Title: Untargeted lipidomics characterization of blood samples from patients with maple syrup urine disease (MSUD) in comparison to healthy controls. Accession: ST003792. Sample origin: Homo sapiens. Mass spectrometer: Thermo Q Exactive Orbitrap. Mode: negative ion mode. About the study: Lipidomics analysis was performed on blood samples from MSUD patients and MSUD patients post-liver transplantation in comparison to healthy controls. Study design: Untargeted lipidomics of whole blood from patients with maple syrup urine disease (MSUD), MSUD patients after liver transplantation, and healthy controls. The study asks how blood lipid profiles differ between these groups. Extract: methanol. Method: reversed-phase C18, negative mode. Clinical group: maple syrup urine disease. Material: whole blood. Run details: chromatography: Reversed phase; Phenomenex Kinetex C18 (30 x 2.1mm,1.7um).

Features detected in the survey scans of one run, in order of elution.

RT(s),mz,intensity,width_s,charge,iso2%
247,283.2514,2.0e4,12,-,-
247,277.2175,1.9e4,9,-,-
247,307.1945,7.0e4,52,-,-
247,404.2671,3.4e4,35,-,-
247,759.4998,2.8e4,45,-,-
247,194.9550,2.3e4,33,-,-
247,229.0716,2.2e4,10,-,-
247,340.3304,1.8e4,9,-,-
248,439.1254,2.2e4,27,-,-
248,339.2334,2.1e4,11,-,-
248,555.2208,2.1e4,10,-,-
248,595.5426,3.0e4,40,-,-
248,834.5295,2.5e4,12,-,-
248,723.5189,2.4e4,5,-,-
248,843.6603,2.3e4,11,-,-
248,741.5282,2.2e4,7,-,-
248,822.5710,2.2e4,8,-,-
248,412.1205,2.2e4,5,-,-
248,789.5506,2.0e4,4,-,-
248,695.4137,2.4e4,32,-,-
248,299.2229,2.2e4,3,-,-
249,426.3677,2.9e4,44,-,-
249,408.1909,1.9e4,4,-,-
249,627.5208,1.8e4,3,-,-
250,399.1172,2.2e4,34,-,-
250,500.9778,2.2e4,2,-,-
250,283.1376,3.6e4,60,-,-
250,418.9745,2.6e4,2,-,-
250,281.1871,2.2e4,3,-,-
250,202.0288,1.8e4,4,-,-
250,760.5045,1.7e4,8,-,-
251,211.9462,4.6e4,46,-,-
251,423.4212,2.3e4,13,-,-
251,704.5692,2.1e4,20,-,-
251,669.4593,2.0e4,4,-,-
251,357.1924,1.9e4,3,-,-
251,445.2409,1.8e4,4,-,-
251,875.6701,1.8e4,5,-,-
251,210.9494,4.2e4,30,-,-
251,341.1741,3.4e4,29,-,-
251,495.3039,3.3e4,48,-,-
251,271.1918,1.8e4,4,-,-
251,303.1086,1.7e4,3,-,-
252,225.1858,2.6e4,14,-,-
252,561.4378,2.5e4,24,-,-
252,954.8610,2.4e4,4,-,-
252,283.1554,2.2e4,3,-,-
252,387.2029,1.9e4,4,-,-
252,523.3777,1.9e4,7,-,-
253,473.2185,4.4e4,65,-,-
253,429.2861,2.2e4,9,-,-
253,167.8334,2.1e4,3,-,-
253,330.2920,4.5e4,46,-,-
253,679.5501,3.4e4,43,-,-
253,237.9502,2.0e4,8,-,-
253,673.4816,2.5e4,6,-,-
253,709.5633,1.7e4,4,-,-
254,353.2171,5.9e4,56,-,-
254,627.5208,2.4e4,5,-,-
254,339.2333,2.0e4,3,-,-
254,199.0606,1.9e4,3,-,-
254,143.8673,1.6e4,4,-,-
255,461.3329,4.2e4,46,-,-
255,381.2316,2.2e4,28,-,-
255,692.5218,1.8e4,6,-,-
256,220.9957,2.1e4,6,-,-
256,313.1298,1.9e4,8,-,-
256,233.1029,1.9e4,4,-,-
256,470.2613,2.3e4,9,-,-
257,283.2803,2.1e4,2,-,-
257,739.5114,2.4e4,5,-,-
257,820.6028,2.2e4,4,-,-
257,283.1193,2.1e4,6,-,-
257,373.1870,1.8e4,4,-,-
258,535.4093,7.8e4,4,-,-
258,367.2618,4.5e4,39,-,-
258,536.3812,4.5e4,43,-,-
258,339.1830,2.4e4,23,-,-
258,317.1245,2.3e4,29,-,-
258,614.3583,2.1e4,3,-,-
258,325.3112,2.1e4,24,-,-
258,299.1868,2.0e4,16,-,-
258,197.0813,2.0e4,27,-,-
258,225.1858,1.8e4,19,-,-
259,509.3621,1.3e5,72,1,-
259,674.2198,3.1e4,36,-,-
259,303.1087,2.3e4,3,-,-
259,283.2796,2.1e4,4,-,-
259,324.1723,1.7e4,3,-,-
259,412.1204,2.7e4,28,-,-
259,549.4239,2.2e4,13,-,-
259,534.3547,1.8e4,8,-,-
259,223.0820,1.8e4,4,-,-
260,645.3269,2.1e4,4,-,-
260,613.3960,1.9e4,9,-,-
260,247.1188,1.8e4,25,-,-
260,298.2472,1.8e4,12,-,-
260,214.1526,1.7e4,4,-,-
260,426.1364,2.8e4,40,-,-
260,409.1461,2.5e4,45,-,-
